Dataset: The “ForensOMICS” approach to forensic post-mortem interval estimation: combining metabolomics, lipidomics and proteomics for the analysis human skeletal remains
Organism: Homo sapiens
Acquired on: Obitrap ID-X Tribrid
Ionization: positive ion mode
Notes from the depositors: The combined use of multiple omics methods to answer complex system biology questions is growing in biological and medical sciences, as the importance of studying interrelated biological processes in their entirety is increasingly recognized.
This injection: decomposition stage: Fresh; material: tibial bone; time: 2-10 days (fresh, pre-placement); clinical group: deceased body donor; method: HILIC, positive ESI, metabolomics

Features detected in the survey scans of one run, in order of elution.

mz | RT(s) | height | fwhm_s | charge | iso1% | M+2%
621.7684 | 349 | 1.1e5 | 40 | 3 | 139 | -
578.3682 | 349 | 5.1e4 | 7 | - | - | -
356.1922 | 349 | 4.8e4 | 6 | - | - | -
616.4567 | 350 | 3.2e5 | 27 | - | - | -
835.5838 | 350 | 2.7e5 | 26 | - | - | -
816.6383 | 350 | 2.1e5 | 8 | - | - | -
592.7524 | 350 | 2.1e5 | 15 | - | - | -
858.0984 | 350 | 1.9e5 | 26 | 2 | 68 | -
876.6588 | 350 | 1.7e5 | 5 | - | - | -
528.4047 | 350 | 1.5e5 | 12 | - | - | -
901.6226 | 350 | 1.4e5 | 6 | 1 | 47 | -
949.7201 | 350 | 1.2e5 | 9 | - | - | -
300.2007 | 350 | 1.1e5 | 38 | - | - | -
637.1129 | 350 | 8.1e4 | 5 | - | - | -
946.1497 | 350 | 7.2e4 | 6 | - | - | -
844.5844 | 350 | 7.2e4 | 5 | - | - | -
708.5098 | 350 | 6.8e4 | 29 | - | - | -
143.1174 | 350 | 6.7e4 | 7 | - | - | -
408.3678 | 350 | 6.6e4 | 8 | - | - | -
464.4299 | 350 | 6.6e4 | 22 | - | - | -
729.5897 | 350 | 6.2e4 | 37 | - | - | -
377.1415 | 350 | 5.8e4 | 16 | - | - | -
169.0965 | 350 | 5.5e4 | 8 | - | - | -
203.1020 | 350 | 5.5e4 | 7 | - | - | -
584.4716 | 350 | 5.1e4 | 17 | - | - | -
539.2810 | 350 | 4.9e4 | 26 | - | - | -
469.8615 | 350 | 4.9e4 | 34 | - | - | -
629.4681 | 350 | 4.8e4 | 5 | - | - | -
739.5352 | 350 | 4.8e4 | 9 | - | - | -
416.2848 | 350 | 4.7e4 | 14 | - | - | -
121.9657 | 350 | 4.5e4 | 112 | - | - | -
862.6708 | 350 | 4.3e4 | 8 | - | - | -
597.5115 | 350 | 4.2e4 | 30 | - | - | -
672.4084 | 350 | 4.1e4 | 8 | - | - | -
533.7163 | 350 | 2.0e5 | 8 | - | - | -
304.2989 | 350 | 1.8e5 | 26 | - | - | -
800.0569 | 350 | 1.8e5 | 31 | - | - | -
578.0770 | 350 | 1.5e5 | 37 | - | - | -
553.7235 | 350 | 1.5e5 | 6 | - | - | -
464.2985 | 350 | 1.3e5 | 2 | - | - | -
583.0737 | 350 | 1.1e5 | 11 | - | - | -
749.0363 | 350 | 1.1e5 | 28 | - | - | -
744.5812 | 350 | 1.1e5 | 9 | - | - | -
612.5028 | 350 | 9.1e4 | 22 | - | - | -
539.7170 | 350 | 8.5e4 | 5 | - | - | -
534.3861 | 350 | 8.2e4 | 12 | - | - | -
452.3938 | 350 | 8.0e4 | 37 | - | - | -
556.4405 | 350 | 7.0e4 | 16 | - | - | -
436.3987 | 350 | 6.4e4 | 7 | - | - | -
550.9186 | 350 | 6.3e4 | 7 | - | - | -
754.5229 | 350 | 5.3e4 | 4 | - | - | -
881.1144 | 350 | 5.0e4 | 5 | - | - | -
685.5636 | 350 | 5.0e4 | 19 | - | - | -
779.0462 | 350 | 4.8e4 | 18 | - | - | -
910.1217 | 350 | 4.6e4 | 7 | - | - | -
225.0839 | 350 | 4.6e4 | 8 | - | - | -
771.5511 | 350 | 4.4e4 | 5 | - | - | -
470.8105 | 350 | 4.3e4 | 5 | - | - | -
608.0962 | 350 | 4.2e4 | 5 | - | - | -
657.5319 | 350 | 4.2e4 | 8 | - | - | -
519.0411 | 351 | 6.0e4 | 12 | - | - | -
163.1224 | 352 | 3.3e5 | 8 | - | - | -
313.1497 | 355 | 9.6e4 | 8 | - | - | -
357.1762 | 355 | 5.0e4 | 10 | - | - | -
335.1316 | 356 | 7.3e4 | 7 | - | - | -
525.0418 | 356 | 6.1e4 | 10 | - | - | -
519.3751 | 356 | 4.9e4 | 5 | - | - | -
569.4022 | 356 | 4.8e4 | 5 | - | - | -
642.1099 | 356 | 4.7e4 | 12 | - | - | -
120.0551 | 356 | 1.1e5 | 6 | - | - | -
130.0970 | 357 | 2.5e5 | 3 | - | - | -
166.0718 | 357 | 1.7e5 | 6 | - | - | -
578.3683 | 357 | 4.9e4 | 13 | - | - | -
666.1294 | 358 | 5.1e4 | 9 | - | - | -
369.1765 | 359 | 1.0e5 | 10 | - | - | -
386.2031 | 359 | 8.0e4 | 10 | - | - | -
909.6203 | 359 | 6.9e4 | 14 | - | - | -
176.1024 | 359 | 6.3e4 | 5 | - | - | -
514.3889 | 359 | 6.2e4 | 17 | - | - | -
194.1281 | 359 | 5.2e4 | 7 | - | - | -
553.3533 | 359 | 4.2e4 | 3 | - | - | -
270.1439 | 359 | 4.0e4 | 13 | - | - | -
173.4606 | 360 | 1.6e5 | 2 | - | - | -
231.1443 | 360 | 6.6e4 | 6 | - | - | -
408.1847 | 360 | 6.6e4 | 10 | - | - | -
578.7455 | 360 | 4.4e4 | 8 | - | - | -
130.1617 | 360 | 4.0e4 | 13 | - | - | -
201.1339 | 360 | 4.8e4 | 5 | - | - | -
297.2412 | 360 | 4.3e4 | 9 | - | - | -
364.1496 | 361 | 1.2e5 | 9 | - | - | -
439.2290 | 361 | 6.3e4 | 7 | - | - | -
470.8106 | 361 | 5.4e4 | 6 | - | - | -
924.6382 | 361 | 5.0e4 | 11 | - | - | -
377.3259 | 361 | 4.1e4 | 41 | - | - | -
240.1010 | 362 | 6.8e4 | 6 | - | - | -
272.1231 | 364 | 1.1e5 | 10 | - | - | -
294.1051 | 364 | 5.5e4 | 10 | - | - | -
665.7950 | 364 | 4.4e4 | 14 | - | - | -
131.1002 | 364 | 1.8e5 | 4 | - | - | -
393.2089 | 364 | 1.1e5 | 4 | - | - | -
